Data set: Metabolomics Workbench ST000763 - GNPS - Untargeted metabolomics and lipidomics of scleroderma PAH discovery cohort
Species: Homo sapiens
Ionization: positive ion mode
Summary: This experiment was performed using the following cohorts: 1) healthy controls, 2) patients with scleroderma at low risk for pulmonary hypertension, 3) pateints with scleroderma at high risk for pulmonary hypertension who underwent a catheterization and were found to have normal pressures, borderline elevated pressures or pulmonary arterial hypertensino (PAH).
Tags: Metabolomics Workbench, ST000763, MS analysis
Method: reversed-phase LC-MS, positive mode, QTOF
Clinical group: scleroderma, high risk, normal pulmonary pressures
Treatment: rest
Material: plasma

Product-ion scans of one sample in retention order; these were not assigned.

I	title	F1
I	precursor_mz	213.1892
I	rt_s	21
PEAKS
88.109|100.0,
196.118|8.4,
127.081|8.1,
96.917|5.1,
171.105|4.9,
85.037|4.0,
154.080|3.5

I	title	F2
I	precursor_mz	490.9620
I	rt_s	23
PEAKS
490.960|100.0,
244.953|70.9,
408.952|52.8,
268.999|40.7,
327.163|32.1,
112.898|31.0,
392.898|25.2,
276.908|23.2,
319.091|22.7,
311.098|22.4,
310.153|22.3,
474.326|22.1,
454.905|21.6,
430.728|21.1,
380.981|19.8,
268.818|16.6,
473.159|16.6,
454.933|16.2

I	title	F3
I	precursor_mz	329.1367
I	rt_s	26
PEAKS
329.140|100.0,
285.299|15.3,
255.111|11.4,
297.123|10.2,
98.985|10.0,
252.997|10.0,
227.119|6.5,
311.227|5.2,
240.093|5.2,
174.994|5.0,
286.129|4.1,
294.221|4.0,
284.298|4.0,
301.157|3.9,
285.008|3.6,
88.115|3.6,
269.131|3.6,
284.125|3.2

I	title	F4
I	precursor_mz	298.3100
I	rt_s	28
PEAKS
298.311|100.0,
281.138|38.9,
135.081|38.3,
107.087|8.8,
147.064|5.0,
263.128|4.6,
133.064|3.2,
129.055|2.6,
119.086|2.6,
69.035|1.8,
91.056|1.5,
88.113|1.5,
85.028|1.4,
105.072|1.4,
111.046|1.3

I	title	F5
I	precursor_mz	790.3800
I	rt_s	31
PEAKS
387.181|100.0,
404.206|60.3,
790.376|30.6,
267.123|7.0,
105.071|5.4

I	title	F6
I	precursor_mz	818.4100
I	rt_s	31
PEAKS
415.212|100.0,
432.238|49.1,
387.181|30.5,
818.410|26.3,
404.207|18.0,
119.086|10.3,
281.138|6.3

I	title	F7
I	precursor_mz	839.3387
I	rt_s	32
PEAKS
453.168|100.0,
425.136|28.9,
839.339|17.0

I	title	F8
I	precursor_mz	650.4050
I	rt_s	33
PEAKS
650.403|100.0,
219.174|57.5,
415.211|28.1,
432.237|10.7,
119.086|5.3,
437.190|1.9

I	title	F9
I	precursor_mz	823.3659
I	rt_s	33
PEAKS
437.193|100.0,
823.363|32.5,
409.161|24.1

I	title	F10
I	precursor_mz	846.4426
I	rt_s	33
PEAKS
415.210|100.0,
432.237|54.1,
846.437|18.6,
281.139|15.2,
119.086|15.2,
135.081|6.9,
397.201|5.6,
295.118|5.3

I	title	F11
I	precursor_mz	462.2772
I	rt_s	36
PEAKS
462.277|100.0,
417.217|37.7,
228.269|23.7,
119.087|19.8,
386.192|12.2,
445.217|10.8,
120.091|10.2,
416.212|7.5,
412.169|4.9,
282.146|4.7,
135.081|4.6,
341.014|4.4,
427.300|4.3,
136.084|3.2,
430.171|3.1,
283.141|2.7,
121.096|2.6,
371.161|2.5

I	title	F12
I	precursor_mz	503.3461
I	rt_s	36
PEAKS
88.114|100.0,
89.116|28.6,
72.084|4.9

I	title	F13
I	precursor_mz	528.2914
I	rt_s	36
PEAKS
415.210|100.0,
119.086|46.2,
327.204|35.4,
468.132|25.2,
511.386|16.4,
321.297|12.4,
135.080|11.5,
493.376|9.8,
133.086|9.1,
260.011|7.2,
89.062|5.9,
114.093|5.9,
239.136|4.6,
177.114|4.4,
394.080|4.3,
239.156|4.0,
328.275|3.4,
475.343|3.3

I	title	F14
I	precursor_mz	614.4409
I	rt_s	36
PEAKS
228.269|100.0,
200.238|75.5,
614.440|14.8

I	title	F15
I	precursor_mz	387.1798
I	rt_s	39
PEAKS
331.131|100.0,
105.071|57.9,
175.016|33.5,
121.066|12.2,
275.069|11.3,
267.122|6.3,
231.078|4.7,
133.065|4.4,
219.141|3.5

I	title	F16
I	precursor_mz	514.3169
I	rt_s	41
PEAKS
514.315|100.0,
100.114|20.3,
415.211|17.2,
119.087|8.4,
454.163|2.0,
83.087|1.7,
135.081|1.6,
281.136|1.6,
512.681|0.7,
55.058|0.6

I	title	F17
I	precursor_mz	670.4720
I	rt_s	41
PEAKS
256.300|100.0,
255.288|17.8,
254.284|16.5,
228.268|15.7

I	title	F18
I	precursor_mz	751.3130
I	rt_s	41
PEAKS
437.193|100.0,
751.306|19.9,
337.106|12.8

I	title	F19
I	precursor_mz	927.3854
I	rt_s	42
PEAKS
513.178|100.0,
927.379|55.7,
867.353|35.5,
453.155|9.6

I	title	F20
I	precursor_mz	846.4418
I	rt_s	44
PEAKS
415.210|100.0,
432.237|32.9,
846.438|12.1,
119.086|10.6,
281.139|10.4,
135.081|4.3,
397.202|3.3

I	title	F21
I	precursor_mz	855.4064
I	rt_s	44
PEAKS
439.197|100.0,
855.409|93.1,
440.203|70.6,
438.197|65.9,
437.193|35.0,
441.204|27.2

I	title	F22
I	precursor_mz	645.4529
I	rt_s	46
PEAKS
230.248|100.0,
645.456|61.4,
231.251|54.2,
229.271|19.4,
228.267|15.5

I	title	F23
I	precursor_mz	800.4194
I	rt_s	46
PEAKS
415.212|100.0,
369.182|60.9,
386.209|31.7,
432.239|27.3,
800.414|26.6,
313.121|10.9,
119.086|10.8,
281.137|6.4

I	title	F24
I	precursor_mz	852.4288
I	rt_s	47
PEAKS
437.192|100.0,
438.196|98.2

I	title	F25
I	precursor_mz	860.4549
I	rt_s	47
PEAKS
429.227|100.0,
446.253|51.8,
415.210|19.8,
860.458|17.8,
432.236|7.7,
119.086|7.1,
133.102|4.7,
295.152|3.1

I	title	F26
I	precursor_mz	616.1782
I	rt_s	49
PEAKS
616.176|100.0,
256.301|56.9,
257.303|21.9,
557.166|10.1,
270.319|2.3

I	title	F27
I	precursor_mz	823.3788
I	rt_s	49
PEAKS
437.195|100.0,
823.381|66.9,
409.176|32.7,
256.301|25.4,
438.201|16.4,
408.190|9.0,
407.185|7.0,
257.303|3.3,
439.208|3.2,
439.191|3.0

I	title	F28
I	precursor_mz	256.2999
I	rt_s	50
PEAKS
256.300|100.0,
60.084|8.4,
57.073|4.0,
71.088|3.5,
58.068|2.5,
85.103|2.0

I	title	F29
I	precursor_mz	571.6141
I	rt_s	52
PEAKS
256.299|100.0,
257.226|18.5,
571.610|13.8,
257.725|9.9,
256.982|9.8,
256.968|8.5,
257.111|3.7

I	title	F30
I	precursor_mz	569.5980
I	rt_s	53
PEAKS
254.285|100.0,
256.301|82.0,
569.598|39.2

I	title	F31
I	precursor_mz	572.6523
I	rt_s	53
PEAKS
256.300|100.0,
257.304|94.5

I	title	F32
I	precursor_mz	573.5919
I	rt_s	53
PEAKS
257.304|100.0,
256.301|82.6,
258.308|57.5

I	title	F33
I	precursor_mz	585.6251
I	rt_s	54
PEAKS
270.317|100.0,
256.301|81.9,
585.631|40.2

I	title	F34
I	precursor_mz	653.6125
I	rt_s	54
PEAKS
256.301|100.0,
257.304|21.9,
653.613|14.0

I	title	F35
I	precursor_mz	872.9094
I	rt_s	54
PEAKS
256.300|100.0,
557.598|55.0,
571.613|45.9,
872.910|9.5

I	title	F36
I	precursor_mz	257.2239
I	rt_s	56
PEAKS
60.083|100.0,
61.086|58.5,
57.073|55.1,
58.072|41.7,
71.087|27.1,
85.102|12.9,
72.091|11.6,
59.071|7.9,
86.106|6.8

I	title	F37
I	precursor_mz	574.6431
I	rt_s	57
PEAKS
257.303|100.0,
258.306|67.5,
256.299|63.2,
259.310|18.3

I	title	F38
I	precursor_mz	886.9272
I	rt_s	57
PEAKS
256.299|100.0,
571.612|85.5,
886.925|12.5

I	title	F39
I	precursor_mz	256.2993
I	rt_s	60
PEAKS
256.299|100.0,
60.084|7.6,
57.073|4.9,
71.088|4.2,
58.068|2.9,
85.103|2.5

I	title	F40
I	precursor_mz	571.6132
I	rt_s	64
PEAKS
256.300|100.0,
571.612|12.7,
257.225|10.7,
256.969|9.0,
257.728|4.3

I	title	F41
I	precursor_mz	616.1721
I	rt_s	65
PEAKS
616.177|100.0,
256.300|33.6,
257.303|13.6,
557.161|10.8,
270.316|1.4,
498.149|1.2

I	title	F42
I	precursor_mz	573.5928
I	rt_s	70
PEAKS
256.300|100.0,
257.303|49.5,
258.307|20.9,
270.315|8.5

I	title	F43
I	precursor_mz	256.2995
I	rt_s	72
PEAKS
256.300|100.0,
60.084|8.2,
57.073|5.1,
71.088|3.3,
58.069|2.6,
85.103|1.7

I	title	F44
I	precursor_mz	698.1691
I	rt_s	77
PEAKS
638.157|100.0,
256.300|84.2,
698.177|55.7,
594.169|18.0,
521.138|11.1,
656.168|8.9,
284.330|3.9

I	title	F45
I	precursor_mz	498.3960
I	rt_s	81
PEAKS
498.399|100.0,
327.201|32.1,
481.376|21.1,
184.073|13.2,
133.085|8.0,
185.076|7.8,
177.112|5.1,
186.078|4.6,
89.060|3.4,
283.180|1.9,
480.338|1.7,
372.974|1.5,
496.812|1.4,
438.181|1.2,
256.300|1.1,
295.226|1.1,
239.149|1.1

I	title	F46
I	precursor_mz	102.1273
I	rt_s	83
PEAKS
102.130|100.0,
60.048|69.7,
60.085|29.1,
58.068|2.2

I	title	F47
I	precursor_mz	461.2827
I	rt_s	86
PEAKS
461.280|100.0,
59.063|56.8,
416.210|10.6,
357.175|8.5,
341.172|8.4,
426.235|5.8,
420.180|5.7,
119.085|5.7,
401.226|4.9,
401.236|4.9,
237.145|4.0,
120.091|4.0,
265.172|3.4,
256.305|2.8,
444.283|2.2,
444.363|2.2,
420.192|2.2

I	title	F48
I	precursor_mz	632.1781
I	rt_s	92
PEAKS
632.182|100.0,
614.159|13.0,
615.187|11.6,
573.155|11.3,
570.177|6.8,
228.267|5.8,
498.155|5.4,
559.164|4.4,
542.128|3.6,
229.273|3.6,
588.185|3.3,
572.142|3.2,
285.330|2.9,
572.272|2.9,
230.277|1.9,
256.301|1.7,
586.184|1.7,
104.111|1.5

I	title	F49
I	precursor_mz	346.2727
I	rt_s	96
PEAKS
346.273|100.0,
329.004|39.4,
98.984|18.1,
174.992|10.8,
252.999|10.1,
250.996|5.1,
329.084|5.0,
176.989|4.5,
311.232|2.9,
121.100|2.3,
329.254|2.2,
264.182|2.1,
297.173|2.0,
284.026|1.7,
329.230|1.3,
286.177|1.2

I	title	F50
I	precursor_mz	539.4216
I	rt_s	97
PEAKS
521.420|100.0,
503.408|47.9,
504.413|22.9,
522.426|17.1,
284.327|13.3,
391.363|10.8,
467.394|10.4,
485.399|8.3,
457.406|5.4,
379.293|5.2,
223.164|4.6,
349.300|4.3,
433.120|3.9,
403.347|3.4,
279.232|3.4,
401.309|3.4,
405.369|3.1,
88.112|3.0

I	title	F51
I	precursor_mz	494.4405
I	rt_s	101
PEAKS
494.440|100.0,
88.113|35.1,
435.169|22.5,
477.217|20.4,
229.006|12.3,
256.300|11.8,
477.280|6.4,
435.279|4.2,
459.368|3.7,
183.038|2.3,
283.168|1.9,
379.109|1.8,
453.199|1.6,
365.174|1.5,
375.180|1.5,
164.022|1.5,
284.337|1.4,
87.102|1.4

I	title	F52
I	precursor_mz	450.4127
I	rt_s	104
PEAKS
450.413|100.0,
88.113|54.1,
433.149|11.4,
100.114|2.1,
244.998|2.0,
414.329|1.9,
390.146|1.6

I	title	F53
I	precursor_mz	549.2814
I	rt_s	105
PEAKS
549.278|100.0,
437.189|26.6,
184.072|3.5,
256.300|2.9,
59.064|1.9,
119.086|1.7,
133.063|1.7,
235.150|1.4,
185.074|1.3,
448.227|0.9,
490.238|0.8

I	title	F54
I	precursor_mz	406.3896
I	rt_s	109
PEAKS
88.112|100.0,
406.390|72.1,
319.189|6.9,
389.334|4.1,
364.195|3.9,
322.222|3.7,
388.334|3.1

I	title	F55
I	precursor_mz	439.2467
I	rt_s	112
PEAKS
319.195|100.0,
439.250|65.6,
379.218|19.4,
135.081|7.0,
207.102|5.5,
263.129|5.2,
133.066|3.2

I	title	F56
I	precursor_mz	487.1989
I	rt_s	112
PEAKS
487.199|100.0,
219.054|10.9,
353.129|7.0,
428.275|2.2,
429.242|1.0,
470.234|0.9,
470.336|0.8,
470.385|0.6,
111.116|0.6,
157.068|0.5,
149.090|0.5

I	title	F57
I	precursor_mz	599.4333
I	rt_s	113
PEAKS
319.195|100.0,
599.434|76.0,
470.228|3.6,
512.356|3.3

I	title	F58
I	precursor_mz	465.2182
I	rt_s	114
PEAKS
235.149|100.0,
331.145|54.2,
465.223|37.3,
237.164|26.2,
220.124|25.9,
223.151|13.8,
281.108|13.4,
313.130|13.3,
197.072|12.3,
119.085|10.4,
448.352|10.1,
412.325|9.2,
405.192|8.3,
299.121|7.4,
448.240|4.4,
225.067|4.3,
209.137|4.0,
131.086|3.8

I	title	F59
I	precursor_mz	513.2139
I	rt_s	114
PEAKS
457.149|100.0,
513.212|38.5,
184.073|7.3,
495.347|6.2,
186.077|6.1,
496.401|3.3,
185.076|3.2

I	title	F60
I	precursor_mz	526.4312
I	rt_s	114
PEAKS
526.428|100.0,
327.200|75.4,
133.086|20.4,
509.402|17.9,
177.112|10.7,
89.061|10.0,
283.175|3.3,
221.139|3.1,
239.148|2.9

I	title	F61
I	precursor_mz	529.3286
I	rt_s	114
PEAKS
529.325|100.0,
330.207|10.5,
492.339|8.7,
329.204|8.2,
104.107|5.7,
469.281|5.5,
327.287|4.1,
512.409|4.1,
445.204|3.8,
328.209|3.5,
488.203|3.0,
133.084|2.9,
492.293|2.5,
470.251|2.4,
177.114|2.4,
499.804|2.3,
89.063|2.2,
433.272|2.1

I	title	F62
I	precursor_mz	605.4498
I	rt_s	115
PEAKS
325.212|100.0,
102.127|4.0,
88.112|3.4,
319.208|3.4,
504.240|3.2

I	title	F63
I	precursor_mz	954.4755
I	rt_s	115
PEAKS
616.173|100.0,
674.227|29.9,
954.468|17.8,
532.340|5.7

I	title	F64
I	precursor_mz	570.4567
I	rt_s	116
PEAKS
570.454|100.0,
371.227|75.0,
133.086|22.2,
553.429|15.7,
177.112|14.6,
89.061|9.6,
327.201|4.7,
221.139|4.1,
283.175|3.9,
512.360|2.9,
265.164|2.6

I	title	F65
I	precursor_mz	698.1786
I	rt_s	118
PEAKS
638.156|100.0,
698.177|58.2,
594.167|16.5,
521.137|11.4,
656.171|9.9

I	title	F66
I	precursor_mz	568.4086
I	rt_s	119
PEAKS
510.354|100.0,
568.405|18.0,
184.073|10.7,
492.343|6.1

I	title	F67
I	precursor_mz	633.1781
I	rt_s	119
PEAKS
616.172|100.0,
633.175|44.3,
571.177|14.4,
498.148|9.1,
102.129|6.5,
615.167|6.5,
557.161|5.6,
555.149|4.0

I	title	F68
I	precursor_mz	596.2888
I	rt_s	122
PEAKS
596.284|100.0,
88.114|23.6,
561.471|5.6,
578.472|4.1,
536.287|3.1,
184.073|2.0,
280.239|1.0,
455.382|0.9,
415.197|0.9,
185.082|0.8,
284.335|0.7,
256.294|0.7

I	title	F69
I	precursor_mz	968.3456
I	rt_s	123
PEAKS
616.175|100.0,
968.351|14.4,
438.381|11.8,
638.164|5.4

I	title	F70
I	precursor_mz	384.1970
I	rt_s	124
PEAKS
233.190|100.0,
384.201|63.2,
272.072|14.6,
162.103|8.2,
121.066|7.9,
136.023|5.9,
367.324|5.4,
88.115|5.2,
164.018|4.4,
367.276|4.2,
255.114|4.0,
163.108|4.0,
349.307|3.5,
193.081|3.5,
367.260|3.0

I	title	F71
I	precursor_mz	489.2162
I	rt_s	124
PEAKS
377.090|100.0,
433.153|72.0,
489.213|69.4,
321.028|41.1,
147.020|10.5,
175.016|3.3,
241.062|3.1

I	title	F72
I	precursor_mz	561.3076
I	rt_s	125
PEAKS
561.306|100.0,
244.998|10.8,
451.153|10.1,
451.169|7.3,
59.064|6.7,
433.140|5.0,
517.175|4.6,
417.151|4.1,
543.257|3.8,
520.203|3.7,
449.187|3.4,
501.317|2.7,
199.032|2.3,
319.197|2.2,
501.280|1.8

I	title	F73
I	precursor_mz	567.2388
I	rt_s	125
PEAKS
567.234|100.0,
447.285|16.1,
59.063|10.3,
507.340|8.0,
403.291|6.3,
526.247|6.0,
532.438|5.5,
447.265|4.7,
507.302|3.3,
531.420|2.7,
419.178|1.8,
504.394|1.3,
256.300|1.0,
549.474|0.7,
507.271|0.7,
496.420|0.7,
441.181|0.6,
291.151|0.5

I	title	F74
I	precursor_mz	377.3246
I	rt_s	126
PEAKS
195.123|100.0,
321.031|64.6,
256.965|63.6,
147.020|38.4,
295.195|24.4,
133.085|18.1,
175.018|14.9,
89.062|14.6,
177.113|12.5,
241.067|11.7,
223.048|9.1,
129.009|8.6,
317.042|4.1,
215.145|3.8,
151.100|3.5,
360.186|3.2
